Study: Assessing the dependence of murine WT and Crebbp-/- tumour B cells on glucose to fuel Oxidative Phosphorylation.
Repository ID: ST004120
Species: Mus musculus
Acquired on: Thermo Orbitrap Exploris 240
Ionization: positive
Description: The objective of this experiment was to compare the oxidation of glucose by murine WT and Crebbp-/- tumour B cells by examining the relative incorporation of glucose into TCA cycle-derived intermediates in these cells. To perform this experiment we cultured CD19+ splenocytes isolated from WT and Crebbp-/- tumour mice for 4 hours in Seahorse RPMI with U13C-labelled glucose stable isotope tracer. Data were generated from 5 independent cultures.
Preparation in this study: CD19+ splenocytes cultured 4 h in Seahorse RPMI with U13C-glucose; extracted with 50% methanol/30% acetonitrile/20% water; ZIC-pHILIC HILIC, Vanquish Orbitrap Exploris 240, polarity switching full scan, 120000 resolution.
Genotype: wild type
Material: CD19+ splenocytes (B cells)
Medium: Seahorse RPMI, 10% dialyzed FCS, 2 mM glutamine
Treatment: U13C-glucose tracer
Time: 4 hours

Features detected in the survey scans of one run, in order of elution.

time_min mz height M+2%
4.65 188.128 5.6e4 -
4.65 265.216 4.1e4 -
4.66 195.113 4.3e4 -
4.68 147.092 9.1e5 -
4.68 514.312 7.0e4 -
4.71 194.084 8.9e5 -
4.71 186.124 4.2e5 -
4.71 86.097 3.4e5 -
4.71 119.090 3.0e5 -
4.71 197.154 5.4e4 -
4.71 243.159 5.3e4 -
4.71 420.332 5.2e4 -
4.71 215.128 4.9e4 -
4.71 467.147 4.0e4 -
4.73 137.046 1.4e5 -
4.73 166.107 4.6e4 -
4.74 164.092 3.9e4 -
4.76 269.088 1.3e5 -
4.76 274.105 4.6e4 -
4.76 539.163 4.0e4 -
4.79 291.070 8.2e4 -
4.82 224.092 4.7e4 -
4.82 405.223 4.1e4 -
4.85 147.092 9.2e5 -
4.90 212.100 5.0e5 -
4.90 133.032 5.9e4 -
4.90 187.097 4.0e4 -
4.91 194.085 7.4e5 -
4.93 150.058 5.5e5 4
4.93 85.076 2.1e5 -
4.93 331.186 4.2e4 -
4.96 118.086 6.8e5 -
4.98 392.288 4.1e4 -
4.99 85.076 5.1e5 -
4.99 103.087 3.7e5 -
4.99 87.055 4.9e4 -
5.01 194.118 8.8e5 -
5.01 300.202 4.0e4 -
5.02 487.285 6.0e4 -
5.04 213.185 5.6e4 -
5.04 374.181 3.9e4 -
5.04 171.108 3.9e4 -
5.05 172.116 4.1e5 -
5.07 496.421 4.0e4 -
5.09 139.050 1.1e5 -
5.09 336.311 4.5e4 -
5.09 227.103 4.0e4 -
5.10 194.118 9.6e5 -
5.10 186.124 4.0e5 -
5.12 421.174 4.4e4 -
5.13 212.052 6.1e4 -
5.13 309.181 4.5e4 -
5.13 300.253 3.9e4 -
5.13 176.128 3.9e4 -
5.15 425.179 1.8e5 -
5.15 416.239 3.8e4 -
5.16 138.055 8.5e4 -
5.16 170.118 4.6e4 -
5.20 205.097 3.0e5 -
5.20 486.281 2.2e5 -
5.20 416.185 4.9e4 -
5.21 188.071 2.3e5 -
5.24 478.171 4.3e4 -
5.24 400.887 3.8e4 -
5.26 168.113 4.4e4 -
5.27 224.113 4.7e4 -
5.29 204.123 7.6e5 -
5.29 186.124 4.1e5 -
5.29 215.094 1.3e5 -
5.29 241.144 4.2e4 -
5.31 120.066 1.5e5 -
5.34 194.085 9.6e5 -
5.35 166.975 5.1e4 -
5.37 166.086 4.3e4 -
5.37 182.048 3.8e4 -
5.38 212.088 2.8e5 -
5.40 382.201 5.3e5 -
5.40 172.116 4.4e5 -
5.40 154.086 6.1e4 -
5.40 229.155 4.0e4 -
5.41 434.039 1.2e5 -
5.41 316.162 1.1e5 -
5.41 467.147 5.1e4 -
5.41 185.154 4.2e4 -
5.41 92.071 3.9e4 -
5.43 455.181 7.9e4 -
5.43 212.080 4.7e4 -
5.43 295.165 4.2e4 -
5.45 95.061 9.1e5 -
5.46 244.093 1.1e5 -
5.48 383.205 9.4e4 -
5.48 212.034 6.3e4 -
5.51 315.159 7.4e5 -
5.51 267.195 5.0e4 -
5.52 405.173 6.7e4 -
5.52 114.055 4.6e4 -
5.54 190.107 5.5e5 -
5.54 634.271 3.9e4 -
5.56 212.089 3.0e5 -
5.56 645.127 7.0e4 -
5.56 613.182 4.1e4 -
5.56 171.102 4.0e4 -
5.57 95.061 9.3e5 -
5.57 147.092 7.1e5 -
5.57 215.094 1.6e5 -
5.57 84.045 4.0e4 -
5.59 118.086 6.6e5 -
5.59 127.050 1.6e5 -
5.59 256.059 6.6e4 -
5.59 299.258 4.5e4 -
5.60 412.057 4.0e4 -
5.63 156.077 4.2e4 -
5.63 136.087 4.0e4 -
5.65 425.188 7.3e4 -
5.65 152.057 6.4e4 -
5.65 106.086 4.6e4 -
5.65 170.118 4.4e4 -
5.65 239.164 4.2e4 -
5.67 103.087 3.2e5 -
5.67 85.076 3.1e5 -
5.67 171.108 4.6e4 -
5.68 186.124 5.2e5 -
5.68 281.150 5.9e4 -
5.68 214.180 5.0e4 -
5.70 95.061 9.5e5 -
5.70 550.709 7.3e4 -
5.70 283.263 5.8e4 -
5.71 166.072 3.1e5 -
5.71 213.092 2.4e5 -
5.71 385.197 9.8e4 -
5.71 445.667 9.7e4 -
5.71 72.081 8.6e4 -
5.73 578.274 1.5e5 -
5.73 212.137 9.9e4 -
5.73 212.051 9.7e4 -
5.73 340.123 9.1e4 -
5.73 329.280 6.4e4 -
5.73 317.154 5.0e4 -
5.73 224.092 4.1e4 -
5.73 384.214 3.9e4 -
5.74 193.095 1.7e5 -
5.74 438.179 8.3e4 -
5.74 242.158 7.4e4 -
5.74 366.284 5.6e4 -
5.74 184.097 4.3e4 -
5.74 605.134 4.1e4 -
5.76 147.092 6.3e5 -
5.76 416.028 1.5e5 -
5.76 438.305 1.1e5 -
5.76 167.163 1.1e5 -
5.76 290.072 6.9e4 -
5.76 419.316 6.5e4 -
5.76 375.171 5.7e4 -
5.76 405.190 5.4e4 -
5.76 249.123 4.4e4 -
5.76 243.196 4.1e4 -
5.76 342.218 3.9e4 -
5.76 251.054 3.8e4 -
5.77 172.116 5.8e5 -
5.77 364.268 4.8e5 -
5.77 422.185 1.5e5 -
5.77 627.116 1.4e5 -
5.77 505.222 1.3e5 -
5.77 380.174 1.1e5 -
5.77 506.205 8.6e4 -
5.77 381.188 7.3e4 -
5.77 615.262 6.0e4 -
5.77 196.097 5.6e4 -
5.77 415.202 5.1e4 -
5.77 339.220 5.1e4 -
5.77 293.633 5.0e4 -
5.77 236.128 4.9e4 -
5.77 240.123 4.8e4 -
5.77 209.069 4.7e4 -
5.77 421.233 4.7e4 -
5.77 285.206 4.4e4 -
5.77 222.149 4.2e4 -
5.77 396.247 4.0e4 -
5.79 116.071 7.2e5 -
5.79 212.088 5.4e5 -
5.79 212.104 2.4e5 -
5.79 280.121 2.4e5 -
5.79 79.125 2.4e5 -
5.79 204.114 1.3e5 -
5.79 212.053 1.1e5 -
5.79 157.097 8.7e4 -
5.79 225.123 7.1e4 -
5.79 336.148 7.0e4 -
5.79 226.993 7.0e4 -
5.79 289.140 6.6e4 -
5.79 513.326 6.0e4 -
5.79 81.128 4.7e4 -
5.79 229.118 4.3e4 -
5.79 258.170 4.0e4 -
5.79 187.097 3.8e4 -
5.81 508.347 8.9e5 6
5.81 394.189 1.3e5 -
5.81 212.107 1.0e5 -
5.81 536.141 8.1e4 -
5.81 396.169 8.0e4 -
